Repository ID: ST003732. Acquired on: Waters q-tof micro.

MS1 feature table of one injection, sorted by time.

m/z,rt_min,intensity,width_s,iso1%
716.559,5.50,5.7e3,5,39
800.613,5.50,3.3e3,3,-
791.653,5.50,1.8e3,1,-
761.581,5.50,1.8e3,2,-
758.574,5.50,1.5e3,2,-
791.555,5.50,5.0e3,6,-
761.625,5.50,2.0e3,1,-
771.551,5.50,1.6e3,2,-
598.537,5.50,1.4e3,2,-
833.640,5.51,2.4e3,2,-
313.273,5.51,2.0e3,4,-
531.476,5.51,1.7e3,2,-
850.660,5.51,7.0e3,2,46
779.615,5.51,2.5e3,3,-
808.675,5.51,1.9e3,2,-
888.668,5.51,1.9e3,2,-
603.499,5.51,1.6e3,2,-
904.664,5.51,1.3e3,1,-
663.454,5.52,8.2e3,27,53
761.592,5.52,3.4e3,2,-
878.664,5.52,1.8e3,3,-
341.305,5.52,1.4e3,3,-
686.572,5.52,4.4e3,3,49
826.568,5.52,2.2e3,3,58
795.569,5.52,2.0e3,3,-
846.632,5.52,3.9e3,5,-
691.525,5.52,2.7e3,2,-
864.654,5.52,2.2e3,3,-
792.569,5.52,1.6e3,3,-
738.631,5.52,1.4e3,2,-
820.611,5.53,7.7e3,2,-
807.631,5.53,5.3e3,3,-
831.667,5.53,3.3e3,2,-
631.562,5.53,2.9e3,2,-
387.290,5.53,1.9e3,3,-
795.556,5.53,1.6e3,3,-
796.594,5.54,3.3e3,3,-
841.572,5.54,1.7e3,5,-
797.585,5.54,1.6e3,3,-
842.580,5.54,1.5e3,3,-
662.572,5.54,6.8e3,3,45
667.526,5.54,5.3e3,3,48
844.615,5.54,3.3e3,1,-
639.569,5.54,2.1e3,3,-
847.622,5.54,1.4e3,3,-
392.292,5.54,1.4e3,2,-
361.275,5.54,1.4e3,3,-
389.305,5.54,1.3e3,3,-
835.665,5.55,6.6e3,4,57
688.587,5.55,4.4e3,4,-
645.545,5.55,2.5e3,2,-
834.629,5.55,2.4e3,2,-
869.679,5.55,1.5e3,3,-
640.577,5.55,1.5e3,2,-
815.689,5.55,4.3e3,3,-
683.502,5.55,4.0e3,2,49
811.594,5.55,3.2e3,3,-
709.514,5.55,2.8e3,2,-
834.647,5.55,1.9e3,5,-
512.313,5.55,1.5e3,2,-
850.639,5.56,1.1e4,2,63
853.671,5.56,3.1e3,2,-
551.376,5.56,2.9e3,11,-
274.092,5.56,1.7e3,3,-
974.749,5.56,1.7e3,3,-
831.688,5.56,7.9e3,3,53
837.628,5.56,5.4e3,2,-
791.563,5.56,3.7e3,8,-
709.521,5.56,3.1e3,2,-
693.542,5.56,3.0e3,3,-
769.586,5.56,2.8e3,1,-
904.633,5.56,1.9e3,2,-
893.595,5.56,1.5e3,3,-
565.567,5.56,9.6e3,3,39
888.643,5.56,5.3e3,5,-
878.603,5.56,4.8e3,3,63
783.635,5.56,3.7e3,3,-
623.621,5.56,1.8e3,2,-
860.685,5.56,1.3e3,5,-
889.643,5.57,5.1e3,4,-
587.548,5.57,1.9e3,2,36
838.627,5.57,3.3e3,2,-
876.649,5.57,1.3e3,2,-
892.679,5.57,8.4e3,9,57
866.587,5.57,1.9e3,4,44
856.666,5.57,1.4e3,3,-
839.617,5.57,1.4e3,1,-
794.593,5.58,1.0e4,4,-
784.571,5.58,3.6e3,4,48
930.617,5.58,3.1e3,3,54
313.273,5.58,2.1e3,2,-
898.700,5.58,1.6e3,3,-
834.661,5.58,1.4e3,1,-
814.572,5.58,3.0e3,3,39
683.505,5.58,2.7e3,3,-
722.553,5.58,2.6e3,1,-
914.659,5.58,1.9e3,5,51
641.506,5.58,1.6e3,2,45
916.679,5.58,1.1e4,3,58
568.567,5.58,8.3e3,3,45
763.596,5.58,1.6e3,3,-
771.599,5.58,1.4e3,2,-
636.550,5.58,1.4e3,3,-
843.681,5.58,1.3e3,1,-
854.665,5.59,6.4e3,6,-
590.547,5.59,5.1e3,3,41
799.595,5.59,4.3e3,3,-
892.597,5.59,2.2e3,2,61
666.577,5.59,1.9e3,6,-
847.675,5.59,1.5e3,2,-
606.520,5.59,2.3e3,2,43
816.579,5.59,1.5e3,3,46
683.518,5.59,1.3e3,3,-
872.644,5.59,4.4e3,2,50
708.511,5.59,2.8e3,6,70
888.630,5.59,2.5e3,3,-
657.487,5.59,1.6e3,3,-
855.666,5.60,3.6e3,6,-
919.695,5.60,2.1e3,5,-
759.221,5.60,1.9e3,2,-
758.222,5.60,2.2e3,3,-
805.656,5.60,2.2e3,2,-
942.694,5.60,2.0e3,3,49
735.566,5.60,1.9e3,2,-
756.593,5.60,1.5e3,1,-
760.220,5.61,1.5e3,3,41
722.574,5.61,1.5e3,1,-
872.651,5.61,4.2e3,4,52
795.624,5.61,3.7e3,5,-
606.544,5.61,1.3e3,2,-
795.637,5.61,2.6e3,4,-
721.499,5.61,1.9e3,3,-
894.685,5.61,1.8e3,5,-
840.579,5.62,3.0e3,2,-
914.647,5.62,2.2e3,3,65
667.509,5.62,2.7e3,3,63
830.664,5.62,2.2e3,2,-
735.576,5.62,2.0e3,6,-
833.686,5.62,1.6e3,2,-
846.633,5.62,9.4e3,2,60
813.595,5.62,5.7e3,6,-
651.534,5.62,2.7e3,2,34
864.608,5.63,6.0e3,5,41
629.554,5.63,3.8e3,2,44
890.648,5.63,2.4e3,2,-
835.655,5.63,2.8e3,2,-
805.590,5.63,2.0e3,2,-
834.649,5.63,1.6e3,1,-
891.663,5.63,1.5e3,2,-
841.587,5.63,1.4e3,2,-
579.543,5.63,1.4e3,1,-
708.511,5.63,1.9e3,1,-
628.376,5.64,1.5e3,3,-
810.584,5.64,1.4e3,3,-
806.597,5.64,3.3e3,2,-
752.630,5.64,2.6e3,3,16
804.579,5.64,2.4e3,3,-
814.580,5.64,1.9e3,2,-
184.074,5.64,3.6e3,3,-
837.628,5.64,1.8e3,1,-
906.576,5.64,1.6e3,2,-
806.672,5.65,3.6e3,4,-
784.617,5.65,2.9e3,1,-
854.568,5.65,1.8e3,2,-
603.538,5.65,1.6e3,3,-
789.605,5.65,3.0e3,2,-
1157.918,5.65,2.0e3,2,83
855.575,5.65,1.7e3,2,49
854.560,5.65,1.4e3,3,-
807.694,5.66,1.5e3,2,-
867.665,5.66,4.4e3,5,-
794.641,5.66,4.3e3,2,-
865.613,5.66,2.9e3,2,-
836.605,5.66,1.7e3,3,-
828.577,5.66,1.7e3,3,53
807.663,5.67,1.7e3,3,-
814.608,5.67,4.2e3,3,-
880.677,5.67,2.0e3,3,-
810.599,5.67,1.9e3,4,-
602.551,5.67,1.5e3,2,-
746.596,5.67,7.4e3,2,46
789.618,5.67,2.2e3,2,-
809.634,5.67,1.4e3,2,-
787.669,5.68,3.4e3,3,54
338.342,5.68,3.1e3,12,16
833.685,5.68,1.6e3,3,-
888.643,5.68,1.5e3,7,-
778.567,5.68,1.5e3,5,-
842.578,5.68,1.4e3,2,67
825.641,5.68,5.9e3,2,-
862.663,5.68,3.6e3,2,42
803.666,5.68,1.7e3,2,-
708.511,5.69,2.8e3,6,-
709.516,5.69,6.1e3,3,44
688.587,5.69,4.6e3,2,52
864.618,5.69,2.8e3,2,-
768.588,5.69,6.2e3,3,52
693.543,5.69,5.8e3,3,44
851.678,5.69,4.8e3,2,53
802.572,5.69,4.0e3,3,47
